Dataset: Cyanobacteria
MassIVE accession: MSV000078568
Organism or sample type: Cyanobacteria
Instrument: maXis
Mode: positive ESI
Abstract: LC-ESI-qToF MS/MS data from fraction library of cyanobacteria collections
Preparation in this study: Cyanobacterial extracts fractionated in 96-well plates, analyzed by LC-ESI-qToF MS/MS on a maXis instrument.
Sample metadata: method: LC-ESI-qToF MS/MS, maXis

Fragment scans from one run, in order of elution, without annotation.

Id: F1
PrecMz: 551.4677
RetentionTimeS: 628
  142.9379=356
  144.9373=55
  226.2561=65
  411.9033=59
  434.2178=57
  435.2759=60
  448.2126=56
  508.3343=109
  508.5457=91
  509.3181=155
  509.5526=80
  511.2837=270
  511.3629=61
  512.2927=60
  548.3550=56
  549.2925=107
  549.3616=187
  551.4628=999

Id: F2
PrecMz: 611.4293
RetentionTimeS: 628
  97.0991=64
  98.0604=65
  142.9404=72
  190.1190=55
  200.9570=62
  306.2447=65
  385.2439=60
  473.9087=56
  492.1156=57
  576.3734=65
  594.4281=83
  608.3983=57
  608.5536=71
  609.3286=56
  609.4089=88
  609.4544=97
  609.5260=61
  611.4223=999

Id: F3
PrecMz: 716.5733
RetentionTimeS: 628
  133.0855=300
  155.0407=294
  158.9705=433
  178.0167=300
  200.1031=272
  209.1151=272
  300.8964=461
  442.8840=289
  494.5574=339
  534.4807=377
  624.4443=294
  647.2530=560
  673.1850=389
  696.5286=283
  700.5410=311
  713.3941=544
  713.5270=444
  716.5692=999

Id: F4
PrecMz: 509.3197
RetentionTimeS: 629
  142.9368=399
  172.8345=63
  256.2629=97
  270.3200=88
  284.2930=89
  385.3642=69
  394.8723=65
  410.4604=68
  427.9241=76
  440.4180=107
  441.4187=72
  506.4773=68
  506.5669=84
  507.3185=100
  507.4568=94
  507.5650=112
  507.8039=81
  509.3142=999

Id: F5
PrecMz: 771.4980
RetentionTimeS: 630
  158.9618=89
  226.9469=116
  242.9290=56
  430.9115=103
  431.9184=83
  491.2612=218
  492.2647=80
  498.8899=66
  519.2915=174
  520.2891=68
  566.8863=80
  634.8670=51
  745.4978=54
  767.5367=82
  768.2400=55
  768.5609=160
  769.4845=999
  771.4876=289

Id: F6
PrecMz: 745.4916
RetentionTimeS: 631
  217.1887=80
  263.1104=77
  287.9196=86
  288.9301=75
  311.2202=86
  337.2777=84
  467.2550=252
  467.3117=96
  468.2666=102
  493.2755=120
  494.5675=187
  495.5643=97
  519.2896=105
  520.3019=97
  680.4351=117
  710.4814=78
  743.5117=108
  745.4846=999

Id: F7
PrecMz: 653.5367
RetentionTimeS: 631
  112.0830=84
  190.1182=84
  242.9386=76
  325.0161=81
  341.1629=76
  341.1996=74
  395.1021=83
  433.2516=74
  446.8817=84
  494.5699=93
  548.4311=74
  650.3728=76
  650.4445=121
  650.6348=76
  651.3499=106
  651.4258=110
  651.5114=180
  653.5312=999

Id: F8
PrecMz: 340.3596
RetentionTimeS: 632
  88.0752=22
  128.1118=28
  135.0012=27
  139.1132=27
  171.0738=25
  177.1738=24
  207.2005=23
  226.2192=27
  240.2267=21
  268.2606=21
  270.3212=25
  273.1392=27
  303.3166=21
  321.3201=43
  331.1378=25
  338.2041=22
  338.3390=116
  340.3588=999

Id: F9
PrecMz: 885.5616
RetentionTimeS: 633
  90.9806=69
  190.1167=64
  226.9591=59
  339.9191=77
  373.2292=78
  430.9200=99
  494.5727=262
  495.5621=94
  631.3110=73
  631.3472=107
  657.3447=132
  659.4612=69
  723.5024=94
  724.5033=74
  855.8746=60
  881.5998=73
  883.6060=60
  885.5577=999

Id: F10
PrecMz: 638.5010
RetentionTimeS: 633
  109.1095=77
  135.0497=71
  158.9649=96
  160.9694=66
  215.0888=74
  226.9532=107
  277.1714=78
  279.2843=66
  362.9226=97
  388.7408=68
  473.3512=76
  561.4656=80
  634.4722=100
  635.4771=341
  635.6869=68
  636.4188=158
  636.4769=146
  638.4984=999

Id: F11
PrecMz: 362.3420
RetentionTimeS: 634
  100.9609=78
  135.9323=72
  158.9657=301
  189.1712=70
  195.1741=95
  226.9523=341
  251.0174=86
  261.0314=68
  353.2447=88
  360.2167=74
  360.3316=110
  362.3377=999

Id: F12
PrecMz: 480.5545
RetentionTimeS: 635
  221.1399=16
  228.2664=28
  263.1253=16
  275.8556=16
  287.1575=21
  333.1429=23
  381.3015=15
  404.1534=16
  413.2659=16
  415.0195=16
  436.9761=25
  441.2948=50
  442.2997=21
  443.7540=18
  452.1991=18
  471.2486=17
  478.3424=16
  480.5504=999

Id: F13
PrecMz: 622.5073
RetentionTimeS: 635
  105.0690=80
  142.9365=82
  144.9327=91
  184.1115=103
  190.1302=93
  271.2214=85
  274.2549=84
  311.2935=127
  341.3731=89
  369.3501=85
  557.3239=148
  566.5170=93
  578.7510=106
  590.5786=108
  619.4119=122
  620.4014=258
  620.9042=118
  622.4993=999

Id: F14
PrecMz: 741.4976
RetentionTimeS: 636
  158.9632=114
  191.1276=66
  200.9544=66
  226.9578=63
  232.9073=72
  243.0817=65
  312.8554=70
  322.1993=74
  323.2038=65
  323.7586=70
  491.2654=120
  495.2973=115
  497.5788=75
  570.8450=66
  664.5698=78
  737.5543=209
  739.4036=176
  741.4901=999

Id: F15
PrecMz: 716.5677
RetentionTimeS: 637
  121.0608=195
  174.9396=221
  227.0473=212
  246.1413=230
  265.8471=252
  300.8936=358
  306.1405=199
  378.2493=208
  415.0965=199
  415.2830=208
  442.8658=199
  494.5731=208
  635.4131=217
  645.6779=239
  647.5249=208
  648.4122=327
  693.5992=217
  716.5654=999

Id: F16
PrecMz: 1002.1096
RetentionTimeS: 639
  146.1213=79
  163.1508=70
  197.1476=73
  261.2568=84
  306.1690=73
  320.8646=75
  342.2126=73
  359.2021=70
  493.3760=79
  494.5650=999
  495.2919=72
  495.5685=412
  549.3424=67
  619.5474=70
  689.2156=78
  708.2422=85
  937.5745=72
  999.6367=116

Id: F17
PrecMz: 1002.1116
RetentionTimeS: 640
  158.9645=122
  190.9408=99
  242.9363=101
  355.2488=99
  399.2242=99
  412.2274=128
  430.9200=126
  494.2647=106
  494.5652=999
  495.4865=103
  495.5703=704
  496.5721=191
  496.8164=103
  522.5992=108
  548.1627=108
  644.4052=117
  770.8686=155
  998.7073=119

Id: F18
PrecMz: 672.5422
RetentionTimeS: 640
  164.9188=509
  190.1342=361
  227.0926=303
  232.9043=483
  349.9239=284
  402.7949=316
  407.1400=309
  430.9283=284
  474.9589=322
  539.8866=329
  543.7545=406
  551.4431=361
  568.4900=297
  585.2812=393
  640.4255=490
  669.4650=999
  670.5192=400
  672.5409=567

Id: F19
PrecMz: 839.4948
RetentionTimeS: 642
  158.9630=60
  189.0094=45
  226.9517=188
  259.0777=48
  291.1935=53
  299.0738=64
  471.3032=51
  493.2786=129
  494.5601=46
  519.2859=79
  702.8722=52
  708.4521=52
  771.5017=999
  772.5069=480
  773.5042=211
  774.4848=51
  793.4855=67
  837.5765=79

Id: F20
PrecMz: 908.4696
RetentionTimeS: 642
  226.9523=66
  347.0959=66
  399.2153=66
  493.2730=151
  494.5640=463
  495.5673=115
  519.2972=70
  547.4721=54
  603.2212=103
  604.2263=141
  632.2629=59
  657.3399=57
  684.3635=63
  771.5004=999
  772.5034=265
  773.5162=100
  774.5070=60
  908.4661=139

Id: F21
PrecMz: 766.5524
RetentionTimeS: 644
  139.1116=100
  180.0864=97
  226.9526=187
  309.2415=144
  337.2685=107
  429.1724=87
  491.2598=278
  493.2729=999
  519.2941=387
  522.5980=183
  566.8752=117
  587.4675=102
  590.4822=87
  609.4436=156
  724.6071=98
  739.9332=90
  763.5583=103
  766.5451=148

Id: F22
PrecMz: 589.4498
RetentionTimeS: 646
  121.1043=95
  123.0414=103
  149.1310=101
  155.0679=115
  164.9190=138
  221.1127=103
  231.1765=138
  291.2246=95
  308.2325=97
  317.2523=101
  337.2739=164
  360.7901=101
  431.3398=99
  570.4600=127
  586.4565=97
  587.3810=152
  587.4656=348
  589.4418=999

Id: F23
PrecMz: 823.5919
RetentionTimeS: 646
  223.1652=82
  262.2473=87
  304.1652=95
  306.7564=93
  333.2511=85
  382.8293=87
  403.3367=91
  480.2499=91
  496.5838=89
  517.2733=132
  519.2925=82
  522.5959=126
  548.3982=95
  567.8901=82
  685.2945=98
  754.5618=93
  821.5197=386
  823.5877=999

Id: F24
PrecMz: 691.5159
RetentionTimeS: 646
  142.9363=153
  193.1104=87
  200.9596=102
  352.8023=85
  359.3363=83
  499.1237=83
  608.2778=85
  621.4025=111
  623.4442=98
  648.4251=89
  671.5509=87
  687.5395=149
  688.3109=122
  688.5305=128
  689.3073=128
  689.5076=140
  689.8657=109
  691.5089=999

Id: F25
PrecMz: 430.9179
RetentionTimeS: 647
  129.0624=54
  158.9633=85
  159.9704=57
  226.9506=999
  227.9549=80
  228.9571=57
  285.1200=67
  311.2938=52
  320.8558=95
  349.2079=56
  362.9221=103
  428.2361=104
  428.3011=111
  428.7232=52
  429.1312=66
  429.2072=76
  429.3164=174
  429.3647=78

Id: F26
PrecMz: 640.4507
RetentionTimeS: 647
  142.9369=148
  149.1090=78
  190.1276=75
  191.1435=95
  296.1045=99
  327.1720=82
  352.2453=71
  397.3240=73
  471.3552=94
  506.3084=109
  525.3347=80
  573.4472=75
  631.6296=78
  637.4229=167
  637.4807=109
  638.2890=77
  638.4919=395
  640.4422=999

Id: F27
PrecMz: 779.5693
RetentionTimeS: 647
  129.9865=97
  158.9652=195
  164.9188=123
  232.9164=83
  306.8922=81
  341.2103=92
  395.3633=79
  425.1745=81
  430.9346=81
  494.5663=117
  495.5692=148
  523.6068=81
  583.6764=79
  633.3563=87
  642.2921=85
  648.4146=121
  777.5291=162
  779.5602=999

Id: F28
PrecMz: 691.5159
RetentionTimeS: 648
  142.9458=106
  155.1071=129
  173.0779=111
  200.9595=125
  351.1667=111
  373.2334=108
  420.8115=136
  438.5102=168
  555.3146=185
  606.4187=157
  615.3756=108
  675.5660=108
  688.3710=115
  688.4705=108
  689.3155=161
  689.5101=145
  689.6667=122
  691.5099=999

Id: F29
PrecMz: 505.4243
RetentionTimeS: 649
  155.0601=92
  256.2635=235
  256.2954=147
  267.2595=94
  269.1400=122
  270.3145=159
  284.2950=102
  286.1524=94
  302.9756=94
  351.2263=100
  386.3844=108
  438.2318=126
  453.4722=94
  502.4801=253
  502.4921=161
  503.3206=208
  503.3957=133
  505.4201=999

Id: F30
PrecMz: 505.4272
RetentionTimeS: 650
  109.1070=159
  137.1362=193
  179.0901=159
  184.8842=207
  202.8994=156
  237.7372=135
  251.0542=135
  270.3209=142
  284.2896=284
  387.2065=220
  399.2741=230
  426.1558=186
  435.2874=156
  457.2817=176
  502.3445=240
  502.5082=203
  503.3022=146
  505.4211=999
